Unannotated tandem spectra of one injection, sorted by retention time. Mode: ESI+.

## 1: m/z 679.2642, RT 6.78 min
# >33%
337.103, 365.136
# 8-33%
338.108, 366.136
# <8%
367.146, 538.512, 677.400

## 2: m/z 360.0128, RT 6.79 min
# >33%
163.076
# 8-33%
149.059, 164.075, 213.238, 226.951, 305.139, 358.368
# <8%
149.131, 194.993, 230.964

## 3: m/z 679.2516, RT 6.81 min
# >33%
337.102, 365.135
# 8-33%
366.139
# <8%
338.109, 538.499, 677.403

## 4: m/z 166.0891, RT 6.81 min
# >33%
124.086
# 8-33%
107.060, 125.087, 149.070
# <8%
83.065, 84.046, 84.960, 107.043, 150.066, 151.013

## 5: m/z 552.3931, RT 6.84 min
# >33%
175.133, 184.065, 204.159, 244.156, 282.278, 302.215, 369.331, 393.243, 495.330, 552.394

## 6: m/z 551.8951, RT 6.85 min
# >33%
117.091, 137.024, 186.123, 228.026, 233.183, 240.115, 337.103, 338.085, 547.448, 548.510

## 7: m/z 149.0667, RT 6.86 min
# >33%
105.033
# 8-33%
108.908, 130.089, 131.926, 133.072

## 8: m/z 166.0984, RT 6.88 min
# >33%
124.087, 166.096
# <8%
83.062, 84.959, 102.968, 122.082, 123.094, 125.089, 137.073, 147.083

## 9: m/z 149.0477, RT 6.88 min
# >33%
95.050, 105.033
# 8-33%
107.063, 110.062, 113.966, 117.054, 124.970, 125.018

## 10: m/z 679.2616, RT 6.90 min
# >33%
337.104, 365.135
# 8-33%
338.105, 366.140, 677.406
# <8%
537.488, 538.525, 539.507

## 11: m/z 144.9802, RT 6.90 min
# >33%
121.965
# 8-33%
85.038, 131.963, 144.981
# <8%
104.047, 132.965

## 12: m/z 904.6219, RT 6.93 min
# >33%
87.046, 117.092, 904.630
# 8-33%
141.002, 204.097, 377.909, 506.363, 557.217, 786.324, 863.563

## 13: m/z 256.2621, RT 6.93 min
# >33%
85.025, 88.076, 116.109, 137.099, 145.083, 169.003, 186.184, 213.160, 219.209, 253.118

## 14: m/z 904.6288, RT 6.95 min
# >33%
87.043, 203.128, 204.086, 904.631
# 8-33%
136.008, 332.044, 554.358, 686.150, 813.502, 879.059

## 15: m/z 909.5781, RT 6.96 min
# >33%
909.576
# 8-33%
863.586
# <8%
87.046, 204.087, 337.110, 407.840, 647.627, 864.611, 865.581, 905.622

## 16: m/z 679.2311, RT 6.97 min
# >33%
337.103, 365.135
# 8-33%
338.112, 366.139
# <8%
538.527

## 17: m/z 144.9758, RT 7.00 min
# >33%
121.965
# <8%
84.958, 85.040, 85.961, 104.043, 122.971, 123.965, 131.965

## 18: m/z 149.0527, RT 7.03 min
# >33%
91.054, 105.034
# 8-33%
80.945, 95.049, 106.033, 107.016, 141.066

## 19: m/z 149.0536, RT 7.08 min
# >33%
105.033
# 8-33%
77.041, 110.088
# <8%
106.035, 107.060

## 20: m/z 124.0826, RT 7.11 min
# >33%
83.060, 84.044, 115.964

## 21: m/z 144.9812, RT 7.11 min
# >33%
121.968, 144.982
# 8-33%
85.041, 87.021, 103.050, 104.045, 131.960
# <8%
115.052, 132.955

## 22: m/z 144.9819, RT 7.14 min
# >33%
121.966
# 8-33%
104.046, 144.982
# <8%
85.040, 131.961

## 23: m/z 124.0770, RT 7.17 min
# >33%
74.937, 83.057, 92.949, 107.061
# 8-33%
106.062

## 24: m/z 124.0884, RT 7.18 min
# >33%
124.087
# <8%
83.062, 84.046, 94.024, 107.057, 108.034, 116.965

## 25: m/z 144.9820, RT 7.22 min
# >33%
121.966, 144.981
# 8-33%
104.045, 131.962
# <8%
102.971, 123.967

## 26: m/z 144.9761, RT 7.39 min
# >33%
121.966
# 8-33%
85.040, 131.961
# <8%
103.955, 104.044, 123.964

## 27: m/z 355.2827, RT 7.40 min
# >33%
355.282
# 8-33%
117.073, 353.261
# <8%
90.977, 152.004, 239.201, 250.138, 280.711, 310.304, 349.324

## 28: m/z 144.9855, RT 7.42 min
# >33%
121.966
# 8-33%
85.038, 123.967, 144.983
# <8%
104.045, 131.958

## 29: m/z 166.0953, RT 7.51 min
# >33%
124.087, 166.097
# <8%
107.060

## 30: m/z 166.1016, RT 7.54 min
# >33%
124.086, 166.099
# 8-33%
125.084
# <8%
83.060, 84.048, 85.039, 124.054, 126.963, 148.075, 148.093

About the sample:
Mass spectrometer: impact
Run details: method: C18 reverse phase, ESI positive, Maxis Impact HD; run type: blank
Project: Malawi Legume Study
